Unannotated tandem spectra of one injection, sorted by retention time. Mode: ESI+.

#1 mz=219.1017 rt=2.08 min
129.0700  17;
130.0727  3;
131.0855  30;
132.0888  6;
137.0596  3;
141.0698  19;
142.0730  4;
144.0570  3;
157.0648  19;
158.0722  10;
159.0804  29;
160.0836  6;
161.0961  4;
169.0645  15;
170.0716  7;
171.0794  3;
174.0674  53;
175.0734  17;
176.0790  3;
186.0674  13;
187.0729  5;
188.0834  3;
189.0909  100;
190.0942  26;
191.1076  5;
201.0909  39;
202.0943  10;
219.1014  38

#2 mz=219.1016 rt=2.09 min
129.0700  15;
131.0492  2;
131.0856  26;
137.0595  3;
141.0698  17;
143.0853  3;
157.0647  19;
158.0729  7;
159.0804  30;
160.0522  3;
161.0959  3;
163.0753  2;
169.0646  16;
170.0722  6;
174.0675  47;
175.0753  11;
186.0674  11;
187.0746  2;
188.0830  3;
189.0909  100;
190.0944  6;
191.1066  5;
201.0909  41;
202.0940  3;
219.1015  41

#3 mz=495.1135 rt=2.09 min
69.0340  5;
167.0338  100;
168.0375  4;
175.0393  5;
191.0338  12;
193.0496  4;
195.0291  11;
197.0441  7;
205.0487  9;
219.0655  4;
221.0445  5;
223.0599  6;
233.0442  20;
245.0447  7;
247.0608  4;
251.0555  5;
263.0554  10

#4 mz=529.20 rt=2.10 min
103.9569  4;
110.0129  6;
219.1010  6;
231.1324  5;
280.9656  5;
529.2041  100

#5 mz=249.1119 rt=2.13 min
128.0620  6;
129.0700  23;
131.0856  38;
141.0697  7;
143.0859  10;
144.0571  6;
145.0647  6;
157.0649  18;
159.0804  79;
160.0844  6;
161.0960  22;
169.0763  6;
170.0721  8;
171.0799  16;
173.0601  9;
187.0753  54;
188.9244  6;
189.0909  32;
198.0674  6;
199.0752  10;
203.0701  6;
204.0780  39;
205.0842  6;
216.0782  13;
219.1013  6;
221.1165  8;
231.1017  22;
249.1120  100

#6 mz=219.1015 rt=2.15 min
129.0699  17;
131.0492  3;
131.0856  28;
137.0596  2;
141.0698  20;
144.0571  2;
157.0647  21;
158.0725  9;
159.0804  28;
160.0517  3;
161.0960  3;
163.0755  2;
169.0645  12;
170.0725  6;
171.0800  2;
174.0675  51;
175.0750  11;
186.0674  14;
188.0824  3;
189.0909  100;
190.0943  7;
191.1066  6;
201.0908  42;
202.0943  3;
219.1014  43

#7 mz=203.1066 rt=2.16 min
84.9601  13;
115.0542  3;
128.0621  12;
137.0596  2;
143.0491  4;
143.0855  38;
144.0889  3;
153.0696  2;
160.0519  5;
161.0594  5;
162.0674  13;
162.9736  3;
171.0803  60;
172.0845  4;
174.0672  15;
175.0752  38;
176.0785  2;
180.9837  3;
188.0830  19;
203.1065  100

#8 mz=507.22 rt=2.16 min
74.9577  5;
114.0914  51;
137.0598  7;
139.0399  6;
151.0387  8;
189.0909  13;
209.1649  6;
219.1011  100;
279.1012  13;
291.1020  8;
322.2472  13;
380.2504  6;
407.0486  6;
453.3456  6

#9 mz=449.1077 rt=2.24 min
69.0340  5;
121.0286  100;
122.0319  4;
153.0544  3;
159.0437  3;
175.0389  5;
191.0340  16;
193.0492  5;
195.0290  13;
197.0444  8;
205.0496  10;
207.0649  3;
219.0652  7;
221.0441  6;
223.0597  7;
233.0444  23;
235.0601  7;
245.0437  7;
247.0610  3;
251.0551  5;
263.0543  14;
287.0544  4

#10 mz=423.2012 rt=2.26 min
70.9085  4;
81.0709  4;
102.0144  4;
114.0916  7;
133.0646  4;
159.9844  4;
161.0601  6;
163.0756  16;
167.0701  100;
168.0769  4;
193.0862  15;
209.0487  4;
219.1014  6;
280.8517  4;
281.8502  4;
378.2100  6;
400.2042  5

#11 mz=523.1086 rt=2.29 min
63.9708  4;
153.0182  100;
154.0215  3;
181.0495  2;
187.0389  3;
191.0339  4;
195.0287  6;
197.0447  3;
207.0289  5;
209.0446  3;
215.0341  3;
219.0652  13;
232.0358  2;
233.0443  5;
247.0600  26;
248.0625  2;
260.0314  3;
275.0551  13

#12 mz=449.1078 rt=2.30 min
69.0340  4;
121.0285  100;
122.0318  4;
147.0436  2;
153.0546  3;
175.0391  6;
179.0340  3;
191.0337  17;
193.0490  7;
195.0287  14;
197.0445  9;
205.0493  12;
207.0288  3;
207.0650  3;
209.0443  3;
215.0336  4;
219.0291  3;
219.0648  8;
221.0435  5;
223.0248  2;
223.0592  8;
233.0442  24;
235.0599  7;
245.0443  8;
247.0602  4;
251.0547  7;
263.0545  13

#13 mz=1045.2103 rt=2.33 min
143.0339  2;
153.0184  100;
154.0218  3;
175.0393  3;
191.0340  23;
195.0290  10;
197.0447  5;
205.0497  7;
207.0654  5;
209.0447  4;
215.0336  2;
219.0650  4;
221.0443  4;
223.0602  14;
233.0446  22;
235.0602  4;
243.0290  5;
247.0603  14;
251.0551  51;
252.0586  3;
260.0316  2;
263.0551  4;
275.0551  27;
281.0657  5;
293.0657  10;
311.0767  2

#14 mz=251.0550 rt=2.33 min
119.0496  3;
147.0444  3;
153.0550  3;
162.0312  2;
163.0390  7;
175.0389  2;
177.0547  8;
190.0265  4;
191.0340  100;
192.0374  5;
205.0497  34;
206.0534  2;
208.0368  4;
218.0214  3;
219.0290  3;
223.0602  6;
233.0446  28;
251.0552  5

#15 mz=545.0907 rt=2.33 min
73.9084  9;
114.0920  9;
199.0510  10;
275.0535  13;
286.0434  9;
354.4099  11;
415.7592  11;
545.0892  100

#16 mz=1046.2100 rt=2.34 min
153.0183  100;
154.0217  9;
175.0388  3;
191.0340  24;
192.0373  3;
195.0290  10;
197.0445  5;
205.0497  8;
207.0655  5;
209.0448  3;
215.0347  2;
219.0652  4;
221.0445  4;
223.0601  14;
233.0444  22;
234.0481  3;
235.0601  5;
243.0287  4;
247.0602  13;
248.0634  3;
251.0550  48;
252.0584  9;
260.0313  2;
263.0547  3;
275.0548  25;
276.0583  4;
281.0658  6;
293.0654  10

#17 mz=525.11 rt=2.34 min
153.0183  100;
154.0216  42;
155.0228  10;
191.0339  32;
192.0374  24;
195.0289  13;
196.0324  7;
197.0470  5;
205.0495  12;
206.0529  10;
219.0651  5;
220.0680  5;
221.0443  4;
222.0487  4;
223.0605  10;
224.0636  10;
233.0445  20;
234.0479  18;
235.0510  4;
243.0282  5;
244.0325  7;
247.0601  10;
248.0634  10;
251.0552  15;
252.0585  18;
253.0603  5;
275.0548  9;
276.0582  13

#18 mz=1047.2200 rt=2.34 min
153.0180  100;
154.0213  21;
175.0387  3;
191.0336  24;
192.0370  8;
195.0285  10;
197.0446  5;
205.0492  8;
207.0654  4;
209.0442  3;
219.0645  4;
223.0598  13;
224.0630  4;
233.0441  20;
234.0474  8;
235.0612  3;
243.0283  5;
247.0597  12;
248.0630  5;
251.0545  41;
252.0579  16;
253.0596  3;
263.0544  4;
275.0544  21;
276.0578  10;
281.0651  5;
293.0649  8;
294.0684  4

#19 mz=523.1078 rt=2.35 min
153.0180  100;
154.0216  4;
175.0389  4;
179.0691  2;
191.0336  35;
192.0370  2;
195.0287  15;
197.0444  7;
203.0701  3;
205.0491  13;
207.0658  5;
209.0444  2;
215.0336  4;
219.0646  6;
221.0442  5;
223.0599  13;
233.0441  26;
235.0598  4;
243.0282  5;
247.0599  14;
251.0544  23;
260.0309  4;
263.0544  3;
275.0548  15;
281.0660  3;
293.0654  3

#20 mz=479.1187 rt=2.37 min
69.0342  3;
151.0391  100;
152.0424  4;
153.0543  2;
175.0387  3;
191.0341  14;
193.0498  7;
195.0290  11;
197.0443  8;
205.0495  10;
207.0647  3;
209.0442  2;
215.0339  2;
219.0646  4;
221.0446  5;
223.0240  2;
223.0596  5;
233.0445  22;
235.0599  3;
245.0447  5;
247.0601  4;
251.0551  5;
263.0546  8

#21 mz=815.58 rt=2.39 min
87.8861  1;
104.9700  1;
104.9769  1;
478.8046  1;
499.9806  1;
815.5820  100

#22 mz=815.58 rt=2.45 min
66.9945  1;
211.0852  1;
815.5801  100

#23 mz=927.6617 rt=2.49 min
927.6610  100

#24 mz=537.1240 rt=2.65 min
63.8909  5;
157.0494  3;
167.0336  100;
168.0368  3;
175.0382  3;
191.0335  22;
195.0286  11;
197.0442  4;
205.0490  9;
207.0650  3;
209.0442  2;
215.0337  2;
219.0649  4;
221.0438  3;
223.0597  9;
233.0440  19;
235.0591  2;
243.0284  4;
247.0594  7;
251.0544  18;
260.0309  2;
275.0544  10;
281.0658  2;
293.0637  2

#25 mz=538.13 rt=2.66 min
157.0494  3;
167.0337  100;
168.0370  13;
175.0392  4;
191.0336  27;
192.0375  4;
195.0285  11;
197.0442  5;
205.0492  9;
207.0655  3;
215.0337  3;
219.0654  4;
221.0444  4;
223.0598  10;
233.0441  19;
234.0471  3;
235.0606  2;
243.0282  4;
247.0599  6;
251.0547  15;
252.0584  3;
260.0309  3;
275.0545  10;
276.0576  3;
281.0651  3;
293.0650  3

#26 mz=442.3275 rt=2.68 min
69.0704  2;
96.0812  4;
113.1076  3;
114.0914  100;
115.0754  2;
115.0948  3;
132.1017  5;
197.1648  3;
209.1646  5;
226.1896  2;
227.1749  9;
228.1590  32;
229.1622  3;
245.1856  11;
340.2593  5;
341.2419  10;
358.2687  5

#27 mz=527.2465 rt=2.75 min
81.0701  1;
114.0914  4;
219.0390  1;
275.0740  1;
302.0770  4;
333.0797  4;
335.0943  39;
336.0957  1;
395.2031  10;
527.2454  100

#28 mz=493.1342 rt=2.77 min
69.0341  3;
114.0915  4;
139.0750  4;
165.0543  100;
166.0578  6;
175.0387  3;
191.0333  14;
193.0500  4;
195.0284  9;
197.0442  8;
205.0495  8;
219.0651  4;
221.0444  4;
223.0592  6;
233.0440  19;
235.0593  3;
245.0447  3;
251.0552  4;
263.0535  5

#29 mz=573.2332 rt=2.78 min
114.0915  6;
159.0809  3;
171.0800  2;
187.0756  6;
216.0775  8;
217.0853  2;
219.1019  3;
231.1014  39;
247.0959  2;
249.1118  43;
291.1224  100;
292.1263  6;
353.1415  2;
365.1395  3;
382.1394  2

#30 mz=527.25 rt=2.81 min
114.0918  7;
228.1598  2;
335.0943  15;
395.2044  7;
427.1917  1;
496.8171  1;
527.2452  100

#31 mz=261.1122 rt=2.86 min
131.0858  4;
141.0699  9;
157.0648  5;
158.0720  3;
159.0803  12;
169.0645  11;
170.0724  7;
174.0673  9;
175.0754  4;
186.0674  16;
187.0743  3;
189.0908  47;
190.0942  3;
191.1062  5;
201.0908  100;
202.0942  7;
219.1013  62;
220.1049  5;
261.1111  9

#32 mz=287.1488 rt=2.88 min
55.0550  34;
67.0548  15;
69.0341  5;
69.0705  4;
79.0547  6;
81.0703  14;
83.0860  43;
97.1015  100;
107.0859  23;
125.0961  79;
135.0802  3;
137.0605  3;
153.0909  5;
171.1018  5;
189.1125  13;
263.9059  3

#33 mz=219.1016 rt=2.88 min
61.0113  2;
129.0701  16;
131.0856  29;
134.9562  12;
141.0698  20;
150.9508  8;
152.9665  5;
157.0112  7;
157.0649  18;
158.0728  7;
159.0066  15;
159.0805  33;
161.0961  2;
169.0645  14;
170.0728  5;
174.0675  53;
175.0747  12;
178.9461  2;
186.0674  12;
187.0742  2;
188.0824  4;
189.0909  100;
190.0946  8;
191.1068  6;
192.9625  8;
201.0909  42;
219.1011  39

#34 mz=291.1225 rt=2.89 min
131.0857  10;
141.0703  2;
143.0855  3;
153.0699  3;
157.0650  2;
159.0804  21;
161.0960  8;
170.0729  20;
171.0797  12;
173.0595  3;
175.0754  2;
187.0754  28;
189.0903  13;
198.0669  13;
199.0760  11;
204.0777  11;
216.0780  24;
217.0840  3;
219.1017  5;
221.1171  6;
231.0813  3;
231.1013  80;
231.1248  3;
232.1051  8;
247.0951  2;
249.1119  100;
250.1154  10;
291.1259  30

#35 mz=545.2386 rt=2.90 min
111.0443  5;
137.0597  51;
151.0753  26;
163.0756  5;
167.0705  8;
175.0751  2;
181.0858  100;
182.0894  4;
193.0862  2;
201.0912  2;
219.1013  2;
263.1277  8

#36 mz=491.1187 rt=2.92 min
121.0284  100;
122.0317  4;
191.0335  26;
195.0287  9;
197.0439  5;
205.0492  13;
219.0641  4;
221.0438  5;
223.0600  12;
233.0443  20;
235.0593  2;
243.0278  6;
247.0603  8;
251.0542  20;
260.0309  2;
263.0543  3;
275.0543  14

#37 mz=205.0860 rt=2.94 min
84.9601  10;
115.0544  10;
117.0700  46;
118.0735  2;
129.0697  2;
130.0414  2;
145.0647  100;
146.0682  5;
155.0602  21;
161.0596  7;
173.0595  61;
174.0631  4;
190.0622  13;
205.0856  5

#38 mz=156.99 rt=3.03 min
53.9397  8;
61.0112  7;
72.9376  3;
74.9380  18;
78.9974  17;
88.9529  2;
92.9483  7;
97.0078  29;
106.9921  86;
110.0715  4;
113.9637  4;
114.9657  3;
115.9640  57;
116.0051  6;
125.0024  100;
126.9553  9;
133.9501  4;
133.9743  10;
144.9655  2

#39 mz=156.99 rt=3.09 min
53.9397  6;
61.0112  6;
65.0466  2;
72.9375  3;
74.9380  20;
78.9974  15;
92.9484  6;
97.0078  30;
106.9921  85;
110.0714  3;
113.9638  3;
114.9673  3;
115.9641  64;
116.0052  7;
125.0024  100;
126.9553  8;
130.0075  2;
133.9503  4;
133.9744  10;
144.9653  3

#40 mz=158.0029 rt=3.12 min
55.9350  19;
72.9376  3;
74.9380  5;
78.9974  20;
88.9687  3;
90.9479  4;
97.0078  32;
106.9921  100;
107.9506  4;
114.9715  3;
115.9640  11;
116.0052  4;
117.9594  5;
125.0024  99;
128.9506  25;
135.9451  12;
146.9609  7;
153.9557  4

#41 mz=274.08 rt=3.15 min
61.0111  5;
62.0190  4;
79.0217  12;
90.9480  5;
105.9170  6;
117.9171  4;
118.9249  3;
119.0489  4;
123.0439  4;
133.9481  5;
147.0438  65;
148.0471  14;
151.9586  9;
153.0179  100;
154.0212  15;
195.9488  7;
196.9195  4;
197.9097  5;
230.9073  3;
240.8908  3;
274.0789  11

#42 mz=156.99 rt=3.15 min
53.9397  6;
60.9871  2;
61.0113  7;
72.9376  4;
74.9380  19;
78.9974  16;
92.9482  7;
97.0078  33;
106.9921  90;
110.0712  4;
113.9638  3;
114.9659  2;
115.9641  67;
116.0051  5;
125.0024  100;
126.9553  10;
133.9500  5;
133.9743  12;
144.9655  2

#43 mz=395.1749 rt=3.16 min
98.0966  100;
182.1535  15;
311.1165  52;
312.1203  2;
395.1744  2

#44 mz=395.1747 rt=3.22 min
57.0705  2;
96.0811  2;
98.0966  100;
99.0999  2;
182.1536  17;
294.0899  2;
311.1165  54;
312.1196  3;
395.1743  2

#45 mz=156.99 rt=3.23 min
53.9397  6;
61.0112  6;
72.9377  3;
74.9380  22;
78.9974  18;
92.9483  8;
97.0078  34;
106.9921  90;
110.0715  4;
113.9637  4;
114.9663  3;
115.9641  72;
116.0052  5;
125.0024  100;
126.9554  7;
133.9500  4;
133.9744  12;
144.9656  2

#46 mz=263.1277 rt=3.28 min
128.0615  4;
143.0853  33;
171.0801  48;
172.0839  3;
175.0751  100;
176.0786  5;
177.0906  15;
188.0826  4;
203.1067  16;
220.9052  3

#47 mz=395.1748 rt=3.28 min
98.0966  100;
99.1001  3;
182.1537  16;
214.0279  2;
294.0912  3;
311.1166  49;
312.1199  3;
395.1754  3

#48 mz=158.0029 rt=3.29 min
55.9350  19;
72.9376  3;
74.9380  4;
78.9974  22;
83.0858  3;
88.9687  3;
90.9479  4;
97.0078  29;
106.9921  100;
107.9506  4;
114.9716  3;
115.9641  12;
116.0053  3;
117.9595  5;
125.0025  98;
128.9506  24;
133.9744  2;
135.9452  11;
146.9611  7;
153.9555  3;
158.0028  2

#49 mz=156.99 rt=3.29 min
53.9397  6;
55.0548  4;
61.0112  6;
69.0704  4;
72.9376  5;
74.9380  23;
78.9974  17;
83.0859  10;
92.9484  6;
97.0078  32;
106.9921  85;
110.0715  4;
111.0805  3;
113.9638  4;
114.9654  4;
115.9641  77;
116.0053  5;
125.0024  100;
126.9553  8;
133.9500  5;
133.9745  13;
144.9657  2;
148.0179  2;
151.9604  2

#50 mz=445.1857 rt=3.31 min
114.0916  5;
135.0434  4;
139.0387  100;
144.0227  3;
151.0383  4;
163.0388  35;
165.0542  3;
165.9697  2;
169.9339  3;
177.0544  15;
181.0491  26;
191.7697  2;
195.0651  3;
223.0594  3;
233.1166  65;
234.1200  3;
245.1167  4;
259.1312  5;
277.1408  2;
298.0476  2;
343.0805  4;
349.2747  3;
427.1748  5

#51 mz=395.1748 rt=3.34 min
96.0810  2;
98.0966  100;
99.0999  2;
182.1534  16;
293.1057  2;
311.1165  50;
312.1190  4

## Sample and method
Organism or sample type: Euphorbiaceae
Acquired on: Q-Exactive Plus
Preparation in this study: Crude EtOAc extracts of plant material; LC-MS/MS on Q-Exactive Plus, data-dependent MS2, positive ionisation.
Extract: ethyl acetate
Material: plant crude extract
Setting: New Caledonia
Method: Q-Exactive Plus, ddMS2, positive mode
Project: New Caledonian Euphorbiaceae part2
